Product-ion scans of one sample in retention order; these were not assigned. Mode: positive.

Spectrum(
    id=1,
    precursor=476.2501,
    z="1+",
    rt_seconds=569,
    ms2=[(111.0455,12.7),(155.0702,94.9),(156.0754,9.5),(173.0808,24.3),(200.2372,72.5),(201.2402,14.9),(217.1069,22.1),(389.1876,12.2),(433.2068,100.0),(434.2106,27.1)]
)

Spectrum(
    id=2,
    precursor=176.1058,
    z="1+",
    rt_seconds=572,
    ms2=[(82.0531,33.3),(93.0452,9.3),(94.0530,15.4),(95.0608,22.7),(108.0685,9.9),(134.0713,57.8),(135.0669,12.8),(135.0791,100.0),(136.0861,14.0),(176.1058,60.8)]
)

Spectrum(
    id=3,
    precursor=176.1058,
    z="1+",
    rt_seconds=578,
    ms2=[(82.0531,36.3),(93.0452,10.2),(94.0530,15.8),(95.0608,25.5),(134.0713,59.5),(135.0668,13.4),(135.0791,100.0),(136.0861,16.9),(161.0820,9.8),(176.1058,63.7)]
)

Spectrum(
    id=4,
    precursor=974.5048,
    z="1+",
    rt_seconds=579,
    ms2=[(89.0602,11.0),(91.0579,7.5),(95.0164,5.4),(103.0757,100.0),(133.0859,5.4),(147.0471,9.0),(147.1015,22.2),(167.0554,8.2),(239.0947,17.2),(299.0613,11.0)]
)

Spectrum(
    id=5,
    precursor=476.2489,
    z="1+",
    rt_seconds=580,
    ms2=[(98.9846,41.2),(111.0456,13.8),(155.0701,100.0),(156.0754,12.2),(173.0808,28.4),(200.2372,77.5),(201.2408,16.8),(217.1105,21.6),(433.2065,79.8),(434.2101,22.5)]
)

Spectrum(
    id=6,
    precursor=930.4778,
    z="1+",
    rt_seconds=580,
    ms2=[(89.0601,7.7),(91.0578,5.5),(103.0757,100.0),(104.0790,5.0),(133.0859,5.1),(147.0471,11.1),(147.1015,24.1),(167.0553,7.3),(239.0947,16.4),(299.0613,10.8)]
)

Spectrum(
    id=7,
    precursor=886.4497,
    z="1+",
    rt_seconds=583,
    ms2=[(89.0602,6.7),(91.0578,5.3),(103.0757,100.0),(104.0790,4.9),(147.0471,11.2),(147.1015,20.7),(167.0553,6.6),(225.0426,4.3),(239.0947,15.2),(299.0612,9.2)]
)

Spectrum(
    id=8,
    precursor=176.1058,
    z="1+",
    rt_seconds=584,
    ms2=[(82.0531,36.8),(93.0452,8.9),(94.0530,16.3),(95.0608,22.7),(108.0685,9.5),(134.0713,57.2),(135.0791,100.0),(136.0858,12.2),(161.0820,9.0),(176.1057,64.0)]
)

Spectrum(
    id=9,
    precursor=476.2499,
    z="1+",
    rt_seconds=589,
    ms2=[(111.0456,12.9),(155.0702,100.0),(156.0756,9.1),(173.0810,18.5),(200.2372,97.5),(201.2437,19.9),(217.1105,20.9),(389.1871,12.6),(433.2062,69.9),(434.2109,19.8)]
)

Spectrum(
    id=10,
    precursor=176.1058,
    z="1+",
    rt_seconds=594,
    ms2=[(82.0531,31.5),(93.0452,8.2),(94.0530,15.4),(95.0608,21.1),(108.0685,9.0),(134.0713,54.2),(135.0791,100.0),(136.0854,10.4),(161.0820,8.3),(176.1057,57.2)]
)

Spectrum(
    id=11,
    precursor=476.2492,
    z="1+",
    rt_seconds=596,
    ms2=[(111.0452,6.9),(155.0702,75.8),(173.0833,18.7),(200.2372,100.0),(201.2405,25.6),(217.1102,16.1),(389.1792,14.0),(433.2062,55.5),(434.2184,14.7)]
)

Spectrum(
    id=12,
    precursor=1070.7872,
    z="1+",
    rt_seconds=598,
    ms2=[(89.0602,10.2),(103.0757,51.7),(147.1014,10.3),(199.1690,100.0),(200.1725,11.1),(227.2006,8.3),(253.2158,21.9),(255.2314,29.1),(309.2782,61.4),(310.2816,13.8)]
)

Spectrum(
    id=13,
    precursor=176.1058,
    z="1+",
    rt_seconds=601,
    ms2=[(82.0531,35.4),(93.0452,9.3),(94.0530,17.0),(95.0609,22.3),(108.0685,10.5),(134.0714,57.8),(135.0791,100.0),(136.0853,10.8),(161.0820,8.8),(176.1057,60.4)]
)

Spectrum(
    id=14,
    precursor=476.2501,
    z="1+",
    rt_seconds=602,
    ms2=[(111.0455,9.4),(155.0702,71.3),(156.0744,5.2),(173.0806,18.4),(200.2372,100.0),(201.2405,22.0),(217.1101,11.8),(389.1870,9.8),(433.2067,65.5),(434.2101,13.2)]
)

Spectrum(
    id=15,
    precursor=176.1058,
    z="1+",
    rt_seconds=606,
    ms2=[(82.0531,40.2),(93.0452,9.2),(94.0530,18.6),(95.0609,26.2),(108.0685,11.7),(134.0714,56.5),(135.0791,100.0),(136.0854,11.1),(161.0820,10.7),(176.1058,63.1)]
)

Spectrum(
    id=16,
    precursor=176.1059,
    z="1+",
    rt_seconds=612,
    ms2=[(82.0531,35.9),(93.0452,9.1),(94.0530,16.3),(95.0608,22.6),(108.0685,9.8),(134.0714,54.2),(135.0791,100.0),(136.0857,11.4),(161.0820,8.8),(176.1058,62.2)]
)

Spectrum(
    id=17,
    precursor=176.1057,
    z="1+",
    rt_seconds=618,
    ms2=[(82.0531,40.0),(93.0452,9.4),(94.0530,19.1),(95.0608,27.3),(108.0685,11.8),(134.0713,62.5),(135.0791,100.0),(136.0858,12.1),(161.0820,10.9),(176.1057,63.1)]
)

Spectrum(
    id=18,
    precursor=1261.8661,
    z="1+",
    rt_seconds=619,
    ms2=[(89.0610,4.7),(103.0757,100.0),(133.0875,8.4),(147.0485,4.7),(147.1015,23.5),(225.0456,4.3),(1261.8685,70.4)]
)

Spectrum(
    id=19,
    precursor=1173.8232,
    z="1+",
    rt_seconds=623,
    ms2=[(89.0602,10.5),(95.0166,6.3),(103.0757,97.9),(104.0795,5.1),(133.0867,6.2),(147.0481,5.3),(147.1014,14.3),(255.2329,7.0),(269.2493,5.7),(1173.8193,100.0)]
)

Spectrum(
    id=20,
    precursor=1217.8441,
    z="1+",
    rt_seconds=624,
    ms2=[(89.0601,16.0),(95.0169,4.2),(103.0757,100.0),(133.0869,4.9),(147.0482,4.4),(147.1034,22.4),(225.0457,8.6),(255.2351,9.3),(269.2512,11.8),(1217.8451,85.1)]
)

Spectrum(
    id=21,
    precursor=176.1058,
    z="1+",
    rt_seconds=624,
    ms2=[(82.0531,31.4),(93.0452,8.2),(94.0530,15.9),(95.0608,21.3),(108.0684,9.2),(134.0713,55.9),(135.0791,100.0),(136.0854,10.1),(161.0820,8.5),(176.1057,59.9)]
)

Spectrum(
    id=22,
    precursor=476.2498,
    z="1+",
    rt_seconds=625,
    ms2=[(111.0456,8.8),(155.0701,100.0),(156.0753,4.3),(173.0832,21.1),(200.2370,97.4),(201.2404,23.6),(217.1104,17.9),(389.1886,12.7),(433.2064,77.8),(434.2099,21.9)]
)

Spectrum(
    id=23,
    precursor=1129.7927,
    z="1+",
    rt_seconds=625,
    ms2=[(89.0602,8.1),(103.0757,68.3),(104.0801,3.9),(147.1015,13.1),(225.0459,3.4),(255.2319,7.7),(269.2478,6.5),(299.0669,3.5),(447.3543,3.9),(1129.7938,100.0)]
)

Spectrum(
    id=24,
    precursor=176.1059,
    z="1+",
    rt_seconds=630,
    ms2=[(82.0531,32.3),(93.0452,8.7),(94.0530,17.8),(95.0608,22.5),(108.0685,10.2),(134.0713,58.5),(135.0791,100.0),(136.0858,12.4),(161.0820,8.6),(176.1057,56.1)]
)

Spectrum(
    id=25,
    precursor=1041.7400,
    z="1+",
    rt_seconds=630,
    ms2=[(89.0602,6.7),(95.0163,4.0),(103.0757,65.3),(133.0857,4.0),(147.0492,4.3),(147.1015,13.0),(225.0462,3.6),(255.2326,7.0),(269.2475,8.4),(1041.7418,100.0)]
)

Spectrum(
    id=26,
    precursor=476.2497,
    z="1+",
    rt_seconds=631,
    ms2=[(111.0454,10.3),(155.0702,100.0),(156.0752,8.0),(173.0810,21.0),(200.2371,96.6),(201.2433,19.4),(217.1068,18.4),(389.1866,8.1),(433.2069,66.4),(434.2087,17.6)]
)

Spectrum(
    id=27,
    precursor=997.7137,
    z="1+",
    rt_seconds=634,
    ms2=[(89.0603,11.9),(95.0174,7.2),(103.0757,100.0),(133.0862,5.6),(147.0473,6.0),(147.1015,20.3),(225.0432,5.9),(255.2318,13.3),(269.2473,17.9),(997.7153,99.6)]
)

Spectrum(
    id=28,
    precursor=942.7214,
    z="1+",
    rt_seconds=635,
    ms2=[(87.0446,4.4),(89.0602,8.2),(103.0757,37.7),(133.0860,4.7),(147.1033,6.8),(247.2058,5.2),(291.2316,5.2),(309.2784,100.0),(310.2817,20.2)]
)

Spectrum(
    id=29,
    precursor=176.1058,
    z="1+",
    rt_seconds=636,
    ms2=[(82.0531,39.1),(93.0452,8.9),(94.0530,14.2),(95.0609,23.7),(108.0685,9.3),(134.0713,54.3),(135.0791,100.0),(136.0858,12.7),(161.0820,9.9),(176.1057,70.0)]
)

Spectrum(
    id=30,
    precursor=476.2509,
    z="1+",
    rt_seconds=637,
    ms2=[(111.0444,16.9),(155.0701,99.6),(156.0747,5.0),(173.0806,20.5),(200.2372,100.0),(201.2409,20.4),(217.1069,17.9),(389.1887,10.7),(433.2067,74.0),(434.2097,24.3)]
)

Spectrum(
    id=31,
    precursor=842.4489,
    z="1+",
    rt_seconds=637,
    ms2=[(89.0602,12.0),(91.0578,4.5),(95.0164,6.5),(103.0757,100.0),(104.0803,5.3),(133.0861,8.2),(147.0491,5.6),(147.1015,19.4),(167.0553,4.2),(225.0423,4.7)]
)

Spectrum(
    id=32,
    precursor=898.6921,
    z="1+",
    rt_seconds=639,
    ms2=[(89.0601,9.0),(103.0757,44.3),(133.0876,4.1),(147.1014,7.1),(247.2057,5.2),(291.2368,4.1),(309.2783,100.0),(310.2817,21.4),(898.6952,4.1)]
)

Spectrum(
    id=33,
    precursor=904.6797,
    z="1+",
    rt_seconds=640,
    ms2=[(89.0601,13.3),(103.0757,100.0),(147.1034,19.5),(253.2159,56.9),(254.2189,10.9),(255.2314,21.9),(281.2470,15.7),(307.2681,9.5),(309.2785,53.7),(310.2809,11.4)]
)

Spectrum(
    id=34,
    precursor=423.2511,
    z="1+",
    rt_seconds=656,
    ms2=[(116.9722,53.2),(158.9953,44.5),(173.0106,77.0),(174.9922,84.5),(177.0054,51.2),(189.0054,95.1),(203.0239,33.5),(359.2082,100.0),(361.2053,33.2),(377.2192,64.6)]
)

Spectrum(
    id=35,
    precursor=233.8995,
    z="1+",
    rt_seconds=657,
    ms2=[(84.9602,83.1),(111.0456,41.2),(155.0723,67.0),(155.9769,36.4),(173.0808,75.2),(188.0915,100.0),(196.9062,31.4),(212.9249,39.1),(214.9201,37.3),(217.1102,49.6)]
)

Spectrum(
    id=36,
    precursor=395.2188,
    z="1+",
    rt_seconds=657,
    ms2=[(116.9721,63.1),(158.9971,33.7),(173.0109,59.5),(174.9922,85.6),(177.0056,54.8),(189.0058,84.5),(203.0215,37.8),(331.1767,100.0),(333.1729,41.9),(349.1880,75.8)]
)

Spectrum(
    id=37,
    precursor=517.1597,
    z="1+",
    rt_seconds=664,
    ms2=[(84.9607,7.3),(163.0288,12.6),(251.0842,65.0),(255.0565,7.7),(273.0689,28.2),(299.0663,5.1),(361.1238,26.4),(382.3830,4.5),(489.1706,8.0),(517.1586,100.0)]
)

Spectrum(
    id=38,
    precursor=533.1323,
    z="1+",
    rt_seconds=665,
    ms2=[(102.0921,11.0),(155.0716,9.9),(179.0025,39.9),(267.0576,26.2),(271.0264,57.1),(289.0420,43.7),(315.0562,11.7),(377.0878,80.1),(378.0947,16.6),(533.1326,100.0)]
)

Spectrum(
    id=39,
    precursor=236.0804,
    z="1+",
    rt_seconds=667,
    ms2=[(155.0702,85.8),(163.0276,38.8),(169.9328,17.3),(183.9147,19.6),(201.9226,24.3),(203.9385,23.7),(213.9226,89.7),(214.0855,33.2),(231.9367,14.7),(236.0803,100.0)]
)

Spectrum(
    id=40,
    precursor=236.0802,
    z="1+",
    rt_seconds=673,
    ms2=[(155.0701,38.0),(163.0299,15.8),(169.9326,17.2),(183.9118,22.5),(201.9225,26.1),(203.9384,21.8),(213.9225,100.0),(214.0856,14.3),(231.9367,16.5),(236.0801,45.9)]
)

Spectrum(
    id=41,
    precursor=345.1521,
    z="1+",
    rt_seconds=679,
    ms2=[(113.9649,2.8),(155.0702,20.7),(173.0824,9.5),(186.8948,2.5),(217.1106,2.8),(226.8973,3.7),(253.8845,2.6),(322.8699,11.7),(323.8422,3.6),(345.1519,100.0)]
)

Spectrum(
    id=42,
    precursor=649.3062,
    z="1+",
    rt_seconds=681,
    ms2=[(115.9675,5.1),(145.0935,5.2),(155.0702,100.0),(156.0748,7.3),(173.0832,24.1),(190.1057,4.6),(217.1073,42.8),(256.2466,5.4),(309.9516,5.2)]
)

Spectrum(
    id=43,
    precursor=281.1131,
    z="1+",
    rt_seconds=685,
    ms2=[(89.0611,30.3),(107.0718,29.4),(193.1000,26.8),(208.8832,40.6),(219.0763,100.0),(231.8994,58.2),(236.8781,40.3),(237.0871,35.9),(241.8875,24.6),(259.8945,36.0)]
)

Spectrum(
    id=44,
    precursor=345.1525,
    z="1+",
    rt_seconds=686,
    ms2=[(81.8719,2.2),(91.9250,3.4),(155.0721,16.7),(173.0826,9.8),(179.0009,2.6),(205.2341,2.4),(216.9908,3.1),(217.1108,3.1),(322.8665,9.8),(345.1520,100.0)]
)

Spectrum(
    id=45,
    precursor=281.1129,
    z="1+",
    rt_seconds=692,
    ms2=[(89.0602,34.3),(107.0718,25.6),(175.0502,20.3),(193.1001,33.6),(219.0763,100.0),(220.0798,17.1),(231.9030,35.8),(236.8820,21.4),(237.0866,39.8),(253.8810,18.5)]
)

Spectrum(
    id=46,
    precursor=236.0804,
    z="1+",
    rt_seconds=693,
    ms2=[(155.0701,17.2),(169.9327,16.9),(183.9118,21.0),(201.9225,23.4),(203.9383,21.0),(213.9224,100.0),(214.9228,9.7),(219.9332,8.7),(231.9328,16.7),(236.0804,18.9)]
)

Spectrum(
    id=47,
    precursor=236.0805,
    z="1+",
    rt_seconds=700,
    ms2=[(155.0701,13.3),(169.9327,19.3),(183.9120,20.6),(201.9226,23.3),(203.9385,19.5),(213.9225,100.0),(214.9264,6.9),(219.9330,10.0),(231.9331,17.9),(236.0804,18.9)]
)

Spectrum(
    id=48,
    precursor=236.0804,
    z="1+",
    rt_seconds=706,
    ms2=[(155.0722,20.1),(169.9326,18.8),(183.9119,23.0),(201.9225,28.6),(203.9383,21.9),(213.9224,100.0),(214.9265,9.8),(219.9328,11.3),(231.9329,17.2),(236.0801,20.4)]
)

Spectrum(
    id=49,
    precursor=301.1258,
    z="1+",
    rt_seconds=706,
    ms2=[(155.0719,4.3),(195.8970,4.5),(206.8901,6.3),(224.9015,15.7),(251.8853,29.8),(254.8519,11.5),(269.8555,5.7),(274.9078,4.9),(279.8748,3.6),(301.1251,100.0)]
)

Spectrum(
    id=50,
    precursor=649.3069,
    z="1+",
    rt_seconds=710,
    ms2=[(111.0451,7.6),(155.0703,100.0),(173.0832,22.6),(217.1110,24.0),(352.7050,4.5),(372.7547,4.6),(433.6727,5.6),(649.3149,10.1)]
)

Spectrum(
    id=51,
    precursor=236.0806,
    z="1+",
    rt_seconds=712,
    ms2=[(155.0701,20.4),(163.0277,10.5),(169.9327,18.8),(183.9120,21.4),(201.9224,24.9),(203.9383,22.7),(213.9225,100.0),(219.9329,9.3),(231.9330,17.4),(236.0805,24.7)]
)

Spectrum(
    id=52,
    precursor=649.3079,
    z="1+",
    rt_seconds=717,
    ms2=[(111.0453,6.3),(155.0724,100.0),(166.0010,5.2),(173.0833,30.6),(217.1105,27.1),(649.3111,5.5)]
)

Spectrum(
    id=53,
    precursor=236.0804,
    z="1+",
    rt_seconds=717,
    ms2=[(155.0702,22.3),(163.0277,9.9),(169.9328,18.4),(183.9119,21.9),(201.9225,26.1),(203.9381,21.2),(213.9224,100.0),(219.9333,9.5),(231.9327,14.6),(236.0803,22.1)]
)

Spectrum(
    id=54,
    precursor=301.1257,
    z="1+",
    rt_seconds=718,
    ms2=[(84.9607,3.1),(125.9843,2.7),(206.8902,6.3),(224.9016,13.0),(251.8896,13.2),(254.8528,11.1),(256.8544,3.9),(277.8712,3.5),(279.8402,3.4),(301.1255,100.0)]
)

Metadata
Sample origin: Homo sapiens
Mass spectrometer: Q Exactive
Study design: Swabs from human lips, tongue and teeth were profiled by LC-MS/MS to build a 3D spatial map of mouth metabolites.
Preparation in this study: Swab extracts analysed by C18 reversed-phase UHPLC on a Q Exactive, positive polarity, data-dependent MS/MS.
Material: mouth swab
Method: C18 RP-UHPLC, Q Exactive, positive mode
Title: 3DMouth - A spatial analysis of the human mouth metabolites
